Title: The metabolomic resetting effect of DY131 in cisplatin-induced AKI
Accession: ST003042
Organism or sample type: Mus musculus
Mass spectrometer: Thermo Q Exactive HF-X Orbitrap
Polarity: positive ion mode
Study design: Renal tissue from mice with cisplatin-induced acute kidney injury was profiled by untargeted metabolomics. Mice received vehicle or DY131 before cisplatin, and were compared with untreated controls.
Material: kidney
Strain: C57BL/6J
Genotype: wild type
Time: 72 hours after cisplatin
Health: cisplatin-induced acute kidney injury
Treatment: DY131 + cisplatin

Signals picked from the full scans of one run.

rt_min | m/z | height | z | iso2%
5.07 | 341.2 | 5.1e4 | - | -
5.07 | 781.7 | 4.0e4 | - | -
5.09 | 139.0 | 1.7e5 | - | -
5.09 | 298.1 | 7.8e4 | - | -
5.09 | 125.1 | 7.7e4 | - | -
5.09 | 200.0 | 7.6e4 | - | -
5.09 | 977.2 | 5.4e4 | 1 | -
5.09 | 792.6 | 5.1e4 | - | -
5.09 | 804.0 | 4.5e4 | - | -
5.09 | 238.0 | 4.4e4 | - | -
5.09 | 194.1 | 4.2e4 | - | -
5.09 | 1007.3 | 3.7e4 | - | -
5.09 | 771.0 | 3.6e4 | - | -
5.09 | 918.9 | 3.3e4 | - | -
5.09 | 245.1 | 2.4e4 | - | -
5.10 | 1021.6 | 6.6e4 | 1 | -
5.10 | 1036.6 | 5.6e4 | - | -
5.10 | 1035.9 | 3.5e4 | 1 | -
5.10 | 240.0 | 2.7e4 | - | -
5.12 | 189.1 | 2.1e5 | - | -
5.12 | 138.1 | 1.4e5 | - | -
5.12 | 978.6 | 5.6e4 | - | -
5.12 | 992.2 | 4.9e4 | 1 | -
5.12 | 964.2 | 3.9e4 | - | -
5.12 | 1021.9 | 3.8e4 | - | -
5.12 | 949.2 | 3.3e4 | - | -
5.12 | 804.4 | 2.8e4 | - | -
5.12 | 74.1 | 2.5e4 | - | -
5.12 | 783.0 | 1.6e4 | - | -
5.13 | 350.2 | 5.7e4 | - | -
5.13 | 964.6 | 3.8e4 | - | -
5.13 | 771.6 | 3.6e4 | - | -
5.13 | 115.1 | 3.5e4 | - | -
5.13 | 109.1 | 2.9e4 | - | -
5.15 | 111.1 | 3.5e5 | - | -
5.15 | 215.1 | 1.5e5 | - | -
5.15 | 158.1 | 1.0e5 | - | -
5.15 | 97.1 | 8.4e4 | - | -
5.15 | 1008.6 | 4.7e4 | - | -
5.15 | 826.0 | 4.3e4 | - | -
5.15 | 1008.3 | 4.1e4 | - | -
5.15 | 978.9 | 3.7e4 | - | -
5.15 | 793.6 | 3.7e4 | - | -
5.15 | 194.2 | 3.6e4 | - | -
5.15 | 814.5 | 3.6e4 | - | -
5.15 | 248.0 | 3.0e4 | - | -
5.15 | 993.9 | 2.6e4 | - | -
5.16 | 260.1 | 2.5e5 | 1 | -
5.16 | 202.1 | 1.4e5 | - | -
5.16 | 85.1 | 7.1e4 | - | -
5.16 | 180.0 | 6.6e4 | - | -
5.16 | 289.1 | 6.2e4 | - | -
5.16 | 793.0 | 5.7e4 | 1 | -
5.16 | 1037.6 | 5.1e4 | - | -
5.16 | 1038.0 | 4.7e4 | - | -
5.16 | 847.6 | 4.6e4 | - | -
5.16 | 826.5 | 4.3e4 | - | -
5.16 | 825.5 | 4.0e4 | - | -
5.16 | 701.4 | 4.0e4 | - | -
5.16 | 792.7 | 4.0e4 | 1 | -
5.16 | 1022.3 | 3.9e4 | 1 | -
5.16 | 859.0 | 3.7e4 | - | -
5.16 | 804.8 | 3.5e4 | - | -
5.16 | 815.2 | 3.2e4 | 1 | -
5.16 | 1007.9 | 3.2e4 | - | -
5.16 | 870.9 | 3.1e4 | - | -
5.16 | 1037.3 | 3.0e4 | - | -
5.16 | 322.1 | 2.9e4 | - | -
5.16 | 288.3 | 2.5e4 | - | -
5.16 | 142.1 | 2.5e4 | - | -
5.16 | 870.4 | 2.3e4 | - | -
5.18 | 281.1 | 8.5e4 | - | -
5.18 | 803.7 | 4.0e4 | - | -
5.18 | 265.1 | 3.9e4 | - | -
5.18 | 80.0 | 3.6e4 | - | -
5.18 | 870.0 | 3.4e4 | - | -
5.18 | 723.4 | 3.1e4 | - | -
5.18 | 149.1 | 2.8e4 | - | -
5.20 | 288.1 | 1.7e5 | - | -
5.20 | 101.1 | 1.3e5 | - | -
5.20 | 269.1 | 9.4e4 | - | -
5.20 | 767.4 | 4.4e4 | - | -
5.20 | 745.4 | 3.2e4 | - | -
5.20 | 811.5 | 2.6e4 | - | -
5.20 | 74.1 | 2.3e4 | - | -
5.21 | 205.1 | 1.7e5 | - | -
5.21 | 225.0 | 7.1e4 | - | -
5.23 | 203.0 | 2.6e5 | - | -
5.23 | 153.1 | 1.5e5 | - | -
5.23 | 279.0 | 1.5e5 | - | -
5.23 | 320.1 | 1.4e5 | - | -
5.23 | 241.0 | 1.3e5 | - | -
5.23 | 159.0 | 9.3e4 | - | -
5.23 | 263.1 | 9.1e4 | - | -
5.23 | 359.1 | 5.7e4 | - | -
5.23 | 848.6 | 3.8e4 | - | -
5.23 | 859.6 | 3.4e4 | - | -
5.24 | 171.1 | 2.4e5 | - | -
5.24 | 207.1 | 1.2e5 | - | -
5.24 | 848.0 | 9.2e4 | - | -
